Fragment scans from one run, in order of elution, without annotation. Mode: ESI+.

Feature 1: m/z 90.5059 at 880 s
88.003 (999), 86.496 (157), 77.998 (153)

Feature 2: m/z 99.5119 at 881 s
97.009 (999), 88.004 (686), 98.006 (244), 96.007 (194), 89.005 (88), 92.948 (80), 77.999 (69), 93.957 (69)

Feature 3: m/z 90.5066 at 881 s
88.003 (999), 87.003 (451), 78.998 (240), 78.000 (112), 79.882 (86), 84.996 (82), 89.000 (55)

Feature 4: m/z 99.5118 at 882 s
97.009 (999), 88.003 (299), 87.002 (232), 98.007 (224), 78.996 (188), 96.009 (136), 88.999 (118), 91.007 (65), 78.003 (43), 89.062 (40), 88.903 (32)

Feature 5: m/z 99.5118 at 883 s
97.009 (999), 88.004 (402), 87.003 (284), 96.009 (270), 98.003 (148), 97.027 (129), 78.996 (81), 97.068 (41), 89.002 (36), 85.094 (28)

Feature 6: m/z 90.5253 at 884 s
87.003 (999), 88.004 (699), 88.022 (228), 78.998 (183), 79.017 (138), 80.008 (61), 89.003 (57)

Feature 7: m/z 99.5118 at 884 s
97.010 (999), 87.003 (714), 88.003 (493), 96.007 (308), 98.006 (249), 88.023 (132), 78.996 (57), 90.947 (57), 74.936 (51), 89.001 (47)

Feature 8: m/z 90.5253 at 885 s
87.004 (999), 88.023 (512), 88.004 (235), 79.020 (143), 77.999 (111), 89.000 (65), 86.018 (56), 82.996 (42)

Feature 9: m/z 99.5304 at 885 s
87.003 (999), 88.003 (819), 97.011 (388), 98.005 (311), 79.017 (250), 96.010 (184), 97.028 (177), 86.989 (138), 88.021 (131), 89.011 (131), 83.995 (123), 97.125 (104), 77.999 (85)

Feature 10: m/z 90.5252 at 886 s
87.003 (999), 88.023 (322), 77.997 (183), 88.001 (94), 79.014 (39), 82.995 (39)

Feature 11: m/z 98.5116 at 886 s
97.010 (999), 96.008 (973), 87.003 (602), 88.004 (344), 79.016 (185), 95.012 (169), 95.967 (137)

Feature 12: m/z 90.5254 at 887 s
87.003 (999), 78.000 (270), 79.017 (111), 88.006 (84), 82.996 (64), 78.981 (47), 78.999 (34)

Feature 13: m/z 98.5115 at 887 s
96.009 (999), 87.002 (947), 97.009 (508), 88.004 (475), 95.011 (266), 77.998 (226), 89.075 (145), 86.006 (141), 89.004 (129), 90.950 (97)

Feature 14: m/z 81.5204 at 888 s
79.018 (999), 76.513 (482), 79.523 (76), 80.018 (64), 77.966 (31)

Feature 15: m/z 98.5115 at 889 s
87.003 (999), 96.008 (790), 97.007 (202), 77.997 (135), 88.004 (109), 86.005 (73), 87.102 (65), 83.000 (63), 96.059 (52), 90.007 (32), 90.947 (29)

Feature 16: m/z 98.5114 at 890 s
87.003 (999), 96.008 (977), 90.946 (217), 97.007 (210), 77.998 (139), 76.999 (130), 95.009 (95), 85.993 (74), 86.007 (69), 89.930 (65), 89.065 (56)

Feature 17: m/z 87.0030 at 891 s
82.513 (999), 78.000 (518), 84.010 (433)

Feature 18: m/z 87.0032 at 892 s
84.014 (999), 87.005 (415), 75.005 (195)

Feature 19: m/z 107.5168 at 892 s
93.019 (999), 95.012 (412), 96.009 (380), 86.007 (271), 84.012 (227), 102.027 (118), 99.958 (99), 77.998 (80), 82.978 (70), 90.899 (70), 89.962 (48), 89.944 (35)

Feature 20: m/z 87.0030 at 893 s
87.002 (999), 84.012 (830)

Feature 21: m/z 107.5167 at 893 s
93.019 (999), 86.007 (797), 95.013 (474), 102.025 (449), 84.013 (443), 75.010 (398), 95.027 (177), 98.017 (164), 92.969 (158), 94.022 (158), 76.999 (145), 79.067 (101)

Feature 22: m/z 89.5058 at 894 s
87.003 (999), 77.997 (120), 86.006 (71), 88.003 (32)

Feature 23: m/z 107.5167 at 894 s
93.020 (999), 95.010 (525), 86.004 (209), 84.014 (173), 92.057 (120), 88.955 (116), 90.934 (80), 100.023 (68), 80.993 (64), 98.951 (60), 75.003 (44)

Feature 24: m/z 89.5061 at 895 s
87.003 (999), 77.997 (130), 86.005 (90)

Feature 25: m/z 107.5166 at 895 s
93.019 (999), 95.011 (881), 86.005 (475), 75.007 (267), 77.999 (208), 84.010 (160), 96.008 (155), 76.998 (123), 97.992 (118), 80.936 (107), 105.015 (96)

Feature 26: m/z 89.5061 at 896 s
87.003 (999), 86.005 (135), 77.998 (41)

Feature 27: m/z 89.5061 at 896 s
87.004 (999), 86.006 (108), 77.998 (96)

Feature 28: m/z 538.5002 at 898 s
510.003 (999), 519.006 (589), 507.516 (262), 498.505 (251), 487.140 (245), 337.205 (183), 507.997 (148), 498.456 (145), 487.405 (138), 484.877 (134), 515.311 (131), 334.713 (124), 120.006 (121), 252.044 (121), 510.505 (117), 263.150 (114), 359.403 (107), 484.952 (107)

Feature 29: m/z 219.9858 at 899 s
149.012 (999), 195.021 (691), 177.007 (525), 131.002 (447), 178.127 (253), 112.989 (216), 128.052 (189), 123.038 (180), 157.013 (166), 198.971 (157), 100.999 (152), 113.968 (147), 90.903 (138), 91.053 (138), 134.994 (138), 136.926 (138), 195.111 (138), 163.906 (120)

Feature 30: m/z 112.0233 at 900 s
87.004 (999), 96.009 (401), 99.013 (141), 97.010 (131), 77.998 (115), 90.946 (114), 99.946 (82), 106.015 (78), 112.027 (75), 88.003 (75), 98.006 (41), 100.942 (33), 105.016 (33), 78.998 (24), 84.015 (22), 93.019 (21)

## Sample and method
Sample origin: Mus musculus
Mass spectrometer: maXis
Preparation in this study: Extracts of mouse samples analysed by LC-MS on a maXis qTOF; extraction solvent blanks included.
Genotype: Cd8a knockout
Model: MUP-uPA
Title: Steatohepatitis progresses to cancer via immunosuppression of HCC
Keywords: HCC, NAFLD, NASH
